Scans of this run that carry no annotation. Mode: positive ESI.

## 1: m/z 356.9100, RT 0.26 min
90.977 ... 1000
220.935 ... 649
288.922 ... 280

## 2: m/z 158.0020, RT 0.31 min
55.935 ... 31
56.965 ... 39
69.070 ... 33
78.997 ... 72
84.960 ... 1000
90.977 ... 56
97.008 ... 232
102.091 ... 43
102.970 ... 161
106.992 ... 380
111.968 ... 66
115.964 ... 57
116.967 ... 32
120.981 ... 57
125.003 ... 624
125.986 ... 30
128.951 ... 66
130.982 ... 57
143.997 ... 34
144.997 ... 64

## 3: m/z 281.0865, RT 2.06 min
68.050 ... 37
92.050 ... 288
93.053 ... 134
108.045 ... 464
109.048 ... 227
122.071 ... 68
124.087 ... 955
125.091 ... 474
156.012 ... 477
157.015 ... 402
158.007 ... 373
186.033 ... 44
187.037 ... 47
188.029 ... 33
204.044 ... 940
205.047 ... 1000
206.039 ... 829
207.043 ... 62
213.114 ... 81
214.117 ... 135
281.087 ... 825

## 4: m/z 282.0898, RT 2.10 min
68.050 ... 32
92.050 ... 108
108.045 ... 257
109.048 ... 45
122.071 ... 33
124.087 ... 611
125.091 ... 100
157.015 ... 41
158.007 ... 404
159.011 ... 35
204.044 ... 55
205.047 ... 99
206.039 ... 1000
207.043 ... 80
213.114 ... 75
282.090 ... 191

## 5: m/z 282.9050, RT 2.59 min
89.060 ... 132
133.086 ... 94
179.001 ... 252
185.930 ... 52
197.012 ... 1000
215.023 ... 234
220.029 ... 383
232.927 ... 91
239.151 ... 65

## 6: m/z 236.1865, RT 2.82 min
57.070 ... 785
84.960 ... 150
90.977 ... 184
95.085 ... 257
172.953 ... 156
172.978 ... 834
177.091 ... 137
179.070 ... 211
179.107 ... 745
183.912 ... 225
191.180 ... 142
213.923 ... 1000

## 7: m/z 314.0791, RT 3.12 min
68.050 ... 51
92.049 ... 206
93.053 ... 44
108.044 ... 453
109.048 ... 73
110.060 ... 32
154.061 ... 40
155.069 ... 67
156.011 ... 108
156.077 ... 1000
157.015 ... 87
157.081 ... 158
158.007 ... 722
158.082 ... 107
159.010 ... 73
173.058 ... 40
220.018 ... 135
230.080 ... 37
245.103 ... 222
246.107 ... 49
247.108 ... 65
314.080 ... 269

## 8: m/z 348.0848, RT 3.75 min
80.948 ... 157
82.945 ... 52
90.977 ... 50
114.937 ... 35
296.901 ... 44
348.085 ... 1000

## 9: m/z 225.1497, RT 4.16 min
84.960 ... 306
93.070 ... 37
101.950 ... 89
102.970 ... 37
113.964 ... 146
114.956 ... 106
115.964 ... 68
117.980 ... 119
125.071 ... 62
140.996 ... 33
141.959 ... 182
143.997 ... 244
155.974 ... 171
156.984 ... 32
159.969 ... 130
160.987 ... 74
161.970 ... 286
162.007 ... 464
177.956 ... 80
184.025 ... 153
200.972 ... 148
225.149 ... 1000

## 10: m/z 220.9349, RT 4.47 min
57.070 ... 65
90.977 ... 1000
193.158 ... 37

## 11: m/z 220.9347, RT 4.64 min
58.066 ... 66
87.044 ... 41
90.977 ... 1000
178.122 ... 61
193.159 ... 38

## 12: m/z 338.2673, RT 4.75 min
76.967 ... 33
80.948 ... 130
214.919 ... 41
232.929 ... 91
296.149 ... 48
338.266 ... 1000

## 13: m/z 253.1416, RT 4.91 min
50.919 ... 75
55.002 ... 90
80.948 ... 398
82.945 ... 163
87.044 ... 109
95.085 ... 161
97.992 ... 127
98.984 ... 83
104.993 ... 98
145.958 ... 90
152.007 ... 156
195.013 ... 95
196.059 ... 147
213.144 ... 94
223.963 ... 95
226.150 ... 110
253.141 ... 1000

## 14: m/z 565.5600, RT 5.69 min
57.070 ... 36
59.050 ... 36
89.060 ... 95
91.057 ... 60
223.064 ... 50
225.042 ... 98
229.199 ... 30
281.294 ... 305
282.279 ... 1000
283.282 ... 169
299.061 ... 38
299.304 ... 137
300.310 ... 45
309.326 ... 285
310.309 ... 829
311.314 ... 180
319.711 ... 34
327.336 ... 161
355.071 ... 138
565.567 ... 125

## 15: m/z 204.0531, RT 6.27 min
116.952 ... 45
121.016 ... 117
139.027 ... 201
162.043 ... 1000
162.103 ... 32
163.048 ... 58
163.098 ... 71
164.039 ... 37
188.082 ... 30

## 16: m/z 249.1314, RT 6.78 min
87.044 ... 49
124.087 ... 327
162.043 ... 1000
163.046 ... 67
166.098 ... 49
190.097 ... 110
207.124 ... 69
249.134 ... 72

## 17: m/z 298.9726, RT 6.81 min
87.977 ... 181
89.060 ... 152
90.977 ... 448
104.008 ... 135
162.998 ... 1000
164.002 ... 56
184.889 ... 131
190.020 ... 34
230.985 ... 117
283.176 ... 106

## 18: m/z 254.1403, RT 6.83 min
51.074 ... 20
64.978 ... 38
80.971 ... 22
87.044 ... 28
118.972 ... 116
152.007 ... 33
172.086 ... 42
184.889 ... 135
186.995 ... 22
194.055 ... 30
195.012 ... 208
212.039 ... 26
213.113 ... 25
254.140 ... 1000

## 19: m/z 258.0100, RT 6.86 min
62.982 ... 31
87.977 ... 1000
90.977 ... 183
104.008 ... 839
105.004 ... 92
120.987 ... 31
147.014 ... 178
190.020 ... 335

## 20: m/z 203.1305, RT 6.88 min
90.977 ... 349
121.016 ... 71
121.076 ... 56
135.003 ... 32
139.027 ... 131
161.069 ... 65
161.082 ... 50
162.043 ... 1000
162.064 ... 30
162.103 ... 136
162.907 ... 86
162.998 ... 239
186.102 ... 77
187.098 ... 61
203.129 ... 308

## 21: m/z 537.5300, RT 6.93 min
64.978 ... 62
90.977 ... 45
91.057 ... 49
149.045 ... 48
167.055 ... 123
175.927 ... 31
281.050 ... 41
281.294 ... 423
282.278 ... 1000
282.305 ... 55
283.282 ... 246
299.063 ... 239
299.305 ... 279
300.062 ... 67
300.306 ... 32
301.059 ... 53
415.039 ... 37
447.349 ... 41

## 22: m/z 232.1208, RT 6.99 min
83.061 ... 313
87.977 ... 560
90.977 ... 502
104.008 ... 1000
105.004 ... 114
107.060 ... 142
147.014 ... 252
148.087 ... 233
149.071 ... 151
149.091 ... 55
150.066 ... 753
151.069 ... 55
162.998 ... 792
174.102 ... 47
189.113 ... 71
190.097 ... 202
191.092 ... 88
232.122 ... 340

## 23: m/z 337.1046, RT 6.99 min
61.009 ... 38
64.978 ... 264
90.977 ... 1000
105.919 ... 44
158.964 ... 481
184.889 ... 76
226.951 ... 274
254.984 ... 62
337.104 ... 522

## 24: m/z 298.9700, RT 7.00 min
87.977 ... 102
89.060 ... 53
90.977 ... 397
104.008 ... 70
135.003 ... 48
162.998 ... 1000
164.001 ... 52
184.889 ... 137
190.020 ... 72
230.984 ... 83

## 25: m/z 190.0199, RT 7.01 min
62.982 ... 57
66.034 ... 40
73.028 ... 43
84.045 ... 93
87.977 ... 648
104.008 ... 1000
105.004 ... 191
107.060 ... 244
118.086 ... 31
121.973 ... 46
125.071 ... 211
147.014 ... 35
148.087 ... 142
149.070 ... 31
149.081 ... 60
149.107 ... 35
150.054 ... 35
172.087 ... 99
173.082 ... 49

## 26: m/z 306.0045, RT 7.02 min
64.978 ... 116
90.977 ... 510
101.071 ... 41
170.030 ... 1000
170.964 ... 39
171.034 ... 46

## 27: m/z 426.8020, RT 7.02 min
64.978 ... 152
87.977 ... 42
90.977 ... 1000
162.998 ... 46

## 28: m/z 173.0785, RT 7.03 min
59.061 ... 41
130.061 ... 1000
131.066 ... 51
131.081 ... 83
173.079 ... 353

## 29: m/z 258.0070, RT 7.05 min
80.948 ... 76
87.977 ... 1000
90.977 ... 155
104.008 ... 789
105.004 ... 79
120.987 ... 58
147.014 ... 137
190.020 ... 250

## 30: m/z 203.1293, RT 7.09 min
90.977 ... 622
95.010 ... 35
121.016 ... 100
121.076 ... 80
122.072 ... 102
135.003 ... 146
139.027 ... 133
161.069 ... 37
161.082 ... 34
161.108 ... 105
162.043 ... 1000
162.064 ... 37
162.091 ... 32
162.102 ... 199
162.907 ... 113
162.998 ... 394
163.086 ... 77
163.098 ... 45
186.103 ... 129
187.098 ... 112
203.129 ... 572

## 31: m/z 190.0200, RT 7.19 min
62.982 ... 52
66.034 ... 47
73.028 ... 42
84.045 ... 84
87.977 ... 667
104.008 ... 1000
105.004 ... 178
106.904 ... 35
107.060 ... 253
108.055 ... 34
108.904 ... 46
120.964 ... 33
125.071 ... 238
148.087 ... 181
149.046 ... 32
149.070 ... 65
149.082 ... 68
149.106 ... 43
150.054 ... 35
150.102 ... 54
172.087 ... 104
173.082 ... 54

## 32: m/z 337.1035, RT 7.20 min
64.978 ... 133
87.977 ... 31
90.977 ... 1000
132.987 ... 56
158.964 ... 500
184.889 ... 49
226.952 ... 333
296.151 ... 58
337.105 ... 343

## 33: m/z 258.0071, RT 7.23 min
80.948 ... 96
87.977 ... 1000
90.977 ... 104
104.008 ... 704
105.004 ... 86
120.987 ... 53
147.014 ... 141
148.010 ... 31
190.020 ... 235

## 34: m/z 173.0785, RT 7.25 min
59.061 ... 60
60.045 ... 36
113.034 ... 30
113.071 ... 32
130.061 ... 1000
131.066 ... 41
131.081 ... 77
173.079 ... 382

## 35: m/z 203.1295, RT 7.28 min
59.061 ... 33
90.977 ... 762
121.016 ... 54
121.076 ... 120
122.071 ... 107
135.003 ... 163
139.026 ... 116
161.070 ... 54
161.107 ... 79
162.043 ... 1000
162.064 ... 47
162.103 ... 197
162.114 ... 30
162.907 ... 114
162.998 ... 529
163.086 ... 76
163.097 ... 58
176.119 ... 43
186.102 ... 254
187.098 ... 210
203.131 ... 662

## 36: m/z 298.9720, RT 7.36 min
87.977 ... 81
89.060 ... 33
90.977 ... 361
104.008 ... 58
135.003 ... 35
162.998 ... 1000
164.002 ... 49
184.889 ... 126
190.020 ... 50
230.985 ... 67

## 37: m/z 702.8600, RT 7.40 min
73.014 ... 31
90.977 ... 458
158.964 ... 505
162.998 ... 55
226.952 ... 1000
362.927 ... 62

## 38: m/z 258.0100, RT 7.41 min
80.948 ... 94
87.977 ... 1000
90.977 ... 131
104.008 ... 755
105.004 ... 98
120.987 ... 51
147.014 ... 155
155.964 ... 46
190.020 ... 235

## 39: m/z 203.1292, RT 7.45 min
90.977 ... 680
95.011 ... 31
121.016 ... 58
121.076 ... 126
122.071 ... 137
135.003 ... 120
139.027 ... 136
147.091 ... 33
159.091 ... 49
161.107 ... 110
162.043 ... 1000
162.102 ... 182
162.114 ... 32
162.907 ... 102
162.998 ... 442
163.047 ... 37
163.086 ... 56
163.098 ... 108
163.110 ... 34
186.102 ... 228
187.098 ... 184
203.129 ... 766

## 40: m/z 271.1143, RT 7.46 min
64.978 ... 24
90.976 ... 94
124.087 ... 62
133.982 ... 20
135.003 ... 493
136.006 ... 26
148.087 ... 71
149.071 ... 25
162.998 ... 366
184.889 ... 68
189.114 ... 29
213.114 ... 18
225.110 ... 50
230.090 ... 27
230.141 ... 328
231.124 ... 175
271.115 ... 1000

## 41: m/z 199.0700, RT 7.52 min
74.097 ... 46
90.977 ... 1000
117.022 ... 40
158.154 ... 39
182.048 ... 102

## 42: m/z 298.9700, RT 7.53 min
87.977 ... 73
89.060 ... 35
90.977 ... 364
104.008 ... 52
135.003 ... 34
162.998 ... 1000
164.001 ... 52
184.889 ... 109
190.020 ... 47
230.985 ... 78

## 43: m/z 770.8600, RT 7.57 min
50.061 ... 36
58.936 ... 43
71.986 ... 36
90.977 ... 372
108.901 ... 41
158.965 ... 592
162.998 ... 55
181.177 ... 43
187.007 ... 41
226.952 ... 1000
331.935 ... 49
362.927 ... 94

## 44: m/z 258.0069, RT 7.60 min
80.948 ... 99
87.977 ... 1000
90.977 ... 127
104.008 ... 714
105.004 ... 99
120.987 ... 81
147.014 ... 182
148.009 ... 42
155.964 ... 41
190.020 ... 229

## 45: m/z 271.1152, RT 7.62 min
64.978 ... 49
90.977 ... 82
124.087 ... 22
133.983 ... 18
135.003 ... 462
136.007 ... 20
148.087 ... 60
149.071 ... 25
162.998 ... 326
184.889 ... 48
225.110 ... 22
230.090 ... 17
230.140 ... 358
231.086 ... 16
231.124 ... 146
271.115 ... 1000

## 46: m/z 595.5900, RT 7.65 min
59.061 ... 1000
61.976 ... 33
64.978 ... 72
90.977 ... 259
158.964 ... 169
168.959 ... 42
215.007 ... 40
226.952 ... 179
509.841 ... 44
526.822 ... 43
566.403 ... 51
590.765 ... 45

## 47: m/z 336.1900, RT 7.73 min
124.087 ... 63
148.087 ... 46
149.071 ... 276
169.882 ... 54
180.874 ... 49
186.884 ... 68
188.881 ... 40
204.895 ... 106
206.892 ... 55
213.114 ... 167
230.874 ... 320
232.871 ... 201
254.140 ... 118
270.869 ... 465
271.870 ... 99
272.866 ... 327
288.879 ... 360
289.880 ... 81
290.876 ... 260
295.167 ... 65
319.165 ... 62
336.193 ... 1000

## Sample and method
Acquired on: Q Exactive
Run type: standard
Material: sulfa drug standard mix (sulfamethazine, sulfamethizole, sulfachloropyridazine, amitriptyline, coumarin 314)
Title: ONR RatStudy
